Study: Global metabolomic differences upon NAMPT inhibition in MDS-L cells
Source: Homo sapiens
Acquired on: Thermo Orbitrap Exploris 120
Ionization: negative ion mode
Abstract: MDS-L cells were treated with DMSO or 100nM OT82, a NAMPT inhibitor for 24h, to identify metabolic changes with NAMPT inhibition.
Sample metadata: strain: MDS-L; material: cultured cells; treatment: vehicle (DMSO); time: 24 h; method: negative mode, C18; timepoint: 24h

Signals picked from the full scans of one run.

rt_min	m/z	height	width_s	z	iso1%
3.76	157.051	1.5e5	4	-	-
3.76	766.539	1.4e5	3	1	78
3.76	271.119	1.4e5	2	-	-
3.76	171.066	1.3e5	3	-	-
3.76	836.544	1.3e5	2	1	63
3.76	217.108	1.3e5	3	-	-
3.76	301.129	1.2e5	3	-	-
3.76	185.043	1.1e5	1	-	-
3.76	116.035	1.0e5	2	-	-
3.76	133.051	9.7e4	2	-	-
3.76	285.134	9.4e4	2	-	-
3.76	99.045	8.2e4	4	-	-
3.76	331.013	8.1e4	3	-	-
3.76	114.020	7.9e4	5	-	-
3.76	219.087	7.8e4	4	-	-
3.76	115.921	7.6e4	5	-	-
3.76	345.155	7.6e4	3	-	-
3.76	287.150	7.3e4	3	-	-
3.76	317.161	7.0e4	3	-	-
3.76	329.124	6.9e4	3	-	-
3.76	760.513	6.8e4	3	-	-
3.76	233.067	6.4e4	2	-	-
3.76	313.129	6.3e4	2	-	-
3.76	169.051	6.3e4	3	-	-
3.76	261.134	6.2e4	2	-	-
3.76	315.109	6.1e4	2	-	-
3.76	470.152	6.1e4	2	-	-
3.76	213.113	5.7e4	5	-	-
3.76	169.087	5.6e4	4	-	-
3.76	187.025	5.2e4	3	-	-
3.76	331.176	5.2e4	4	-	-
3.76	269.103	5.2e4	2	-	-
3.76	517.394	5.1e4	4	-	-
3.76	357.192	4.7e4	4	-	-
3.76	219.051	4.6e4	3	-	-
3.76	361.150	4.4e4	3	-	-
3.76	291.145	4.1e4	2	-	-
3.76	319.140	3.7e4	2	-	-
3.76	156.001	3.4e4	3	-	-
3.76	850.490	1.6e5	3	1	71
3.76	341.109	1.5e5	2	-	-
3.76	243.124	1.3e5	4	-	-
3.76	161.936	1.3e5	2	-	-
3.76	331.140	1.0e5	3	-	-
3.76	199.098	9.5e4	4	-	-
3.76	387.114	9.5e4	1	-	-
3.76	401.130	8.7e4	2	-	-
3.76	259.155	6.6e4	3	-	-
3.76	535.413	6.4e4	6	-	-
3.76	260.971	6.1e4	1	-	-
3.76	301.166	6.0e4	5	-	-
3.76	122.025	5.9e4	6	-	-
3.76	142.925	5.5e4	1	-	-
3.76	377.086	5.5e4	1	-	-
3.76	333.156	5.0e4	3	-	-
3.76	373.187	4.8e4	3	-	-
3.76	286.087	3.3e4	2	-	-
3.77	169.834	2.6e5	1	-	-
3.77	500.278	2.5e5	2	1	32
3.77	167.837	2.3e5	2	-	-
3.77	412.299	1.5e5	2	-	-
3.77	868.608	7.6e4	2	1	55
3.77	179.056	6.3e4	3	-	-
3.77	687.578	6.2e4	2	-	-
3.77	359.171	4.9e4	5	-	-
3.77	426.315	1.1e5	2	-	-
3.77	866.592	9.2e4	3	1	59
3.77	790.539	5.8e4	3	-	-
3.77	795.551	5.5e4	2	-	-
3.77	508.274	5.3e4	2	-	-
3.77	833.976	4.4e4	2	2	118
3.77	160.070	3.3e4	1	-	-
3.78	816.576	2.5e5	3	1	52
3.78	826.561	2.4e5	4	1	44
3.78	802.560	1.6e5	4	1	38
3.78	812.544	7.4e4	4	1	48
3.78	830.592	6.2e4	2	-	-
3.78	871.691	5.3e4	3	-	-
3.78	852.576	5.0e4	3	-	-
3.78	854.592	4.5e4	2	-	-
3.78	826.596	4.2e4	2	-	-
3.78	816.533	3.8e4	1	-	-
3.78	104.954	2.8e4	1	-	-
3.78	187.098	3.8e5	2	1	10
3.78	840.576	3.7e5	3	1	57
3.78	419.328	1.2e5	2	-	-
3.78	844.608	1.0e5	3	1	48
3.78	208.935	7.7e4	2	-	-
3.78	775.561	7.2e4	3	-	-
3.78	790.561	6.3e4	2	1	55
3.78	433.344	2.8e5	2	1	29
3.78	155.874	1.5e5	3	-	-
3.78	75.009	1.4e5	4	-	-
3.78	801.576	7.1e4	2	-	-
3.78	273.979	5.4e4	1	-	-
3.78	761.581	4.5e4	2	-	-
3.78	210.931	4.4e4	1	-	-
3.78	171.947	4.0e4	1	-	-
3.78	852.612	3.2e4	1	-	-
3.78	874.579	3.1e4	2	-	-
3.79	236.971	3.7e5	1	-	-
3.79	146.966	2.6e5	2	-	-
3.79	174.002	2.4e5	1	-	-
3.79	347.003	1.9e5	2	-	-
3.79	201.026	1.7e5	2	-	-
3.79	188.018	1.5e5	1	-	-
3.79	171.028	1.5e5	2	-	-
3.79	223.020	1.4e5	1	-	-
3.79	98.907	1.2e5	2	-	-
3.79	156.912	1.2e5	2	-	-
3.79	164.929	1.1e5	2	-	-
3.79	201.113	1.1e5	4	-	-
3.79	343.995	1.0e5	2	-	-
3.79	177.968	9.8e4	1	-	-
3.79	287.994	9.8e4	1	-	-
3.79	138.860	9.8e4	2	-	-
3.79	209.004	9.1e4	1	-	-
3.79	136.967	8.8e4	2	-	-
3.79	187.010	8.6e4	1	-	-
3.79	291.007	8.3e4	2	-	-
3.79	131.071	7.3e4	4	-	-
3.79	348.998	7.0e4	2	-	-
3.79	472.339	6.8e4	2	-	-
3.79	100.905	6.5e4	1	-	-
3.79	217.960	6.3e4	1	-	-
3.79	157.012	6.3e4	1	-	-
3.79	194.989	5.0e4	2	-	-
3.79	129.976	4.8e4	4	-	-
3.79	138.965	4.1e4	1	-	-
3.79	158.911	3.9e4	2	-	-
3.79	100.904	3.8e4	2	-	-
3.79	368.985	3.4e4	2	-	-
3.79	482.254	3.3e4	2	-	-
3.79	249.841	3.1e5	1	-	-
3.79	180.957	2.8e5	2	-	-
3.79	227.794	2.6e5	1	-	-
3.79	187.840	2.4e5	1	-	-
3.79	189.838	2.2e5	1	-	-
3.79	269.889	2.2e5	1	-	-
3.79	271.888	1.9e5	1	-	-
3.79	156.991	1.6e5	2	-	-
3.79	182.955	1.4e5	1	-	-
3.79	149.061	1.3e5	1	-	-
3.79	157.087	1.2e5	5	-	-
3.79	220.960	9.6e4	1	-	-
3.79	229.145	9.2e4	5	-	-
3.79	173.118	9.0e4	2	-	-
3.79	215.129	8.4e4	2	-	-
3.79	130.087	8.0e4	5	-	-
3.79	191.835	7.8e4	1	-	-
3.79	315.181	6.7e4	5	-	-
3.79	233.827	6.6e4	1	-	-
3.79	146.908	6.5e4	2	-	-
3.79	122.951	6.3e4	1	-	-
3.79	201.855	4.9e4	1	-	-
3.79	183.103	4.2e4	3	-	-
3.79	112.923	3.2e4	1	-	-
3.80	236.879	3.5e5	1	-	-
3.80	238.877	3.4e5	1	-	-
3.80	216.830	2.8e5	1	-	-
3.80	199.897	2.2e5	1	-	-
3.80	272.883	2.2e5	2	-	-
3.80	265.148	2.1e5	1	-	-
3.80	89.941	2.1e5	2	-	-
3.80	103.957	1.9e5	2	-	-
3.80	274.879	1.7e5	2	-	-
3.80	185.118	1.6e5	1	-	-
3.80	197.901	1.4e5	2	-	-
3.80	243.160	1.1e5	1	-	-
3.80	105.955	9.7e4	2	-	-
3.80	297.153	9.5e4	1	-	-
3.80	187.134	8.5e4	1	-	-
3.80	514.673	7.5e4	1	-	-
3.80	240.876	7.2e4	1	-	-
3.80	178.874	6.7e4	1	-	-
3.80	227.129	6.5e4	2	-	-
3.80	218.828	6.4e4	1	-	-
3.80	232.925	6.2e4	2	-	-
3.80	526.294	6.0e4	2	-	-
3.80	142.975	5.0e4	3	-	-
3.80	501.665	4.9e4	1	-	-
3.80	348.001	4.3e4	3	-	-
3.80	148.907	2.8e4	2	-	-
3.80	125.899	3.4e5	2	-	-
3.80	242.176	3.1e5	1	-	-
3.80	311.169	2.9e5	1	-	-
3.80	238.913	2.7e5	1	-	-
3.80	149.945	2.7e5	2	-	-
3.80	277.874	2.0e5	1	-	-
3.80	127.897	2.0e5	3	-	-
3.80	162.931	2.0e5	1	-	-
3.80	354.852	1.4e5	1	-	-
3.80	205.867	1.2e5	1	-	-
3.80	180.941	1.2e5	1	-	-
3.80	91.939	1.1e5	2	-	-
3.80	119.035	1.0e5	11	-	-
3.80	429.333	7.4e4	2	-	-
3.80	343.213	6.6e4	1	-	-
3.80	199.134	6.5e4	2	-	-
3.80	309.174	6.3e4	1	-	-
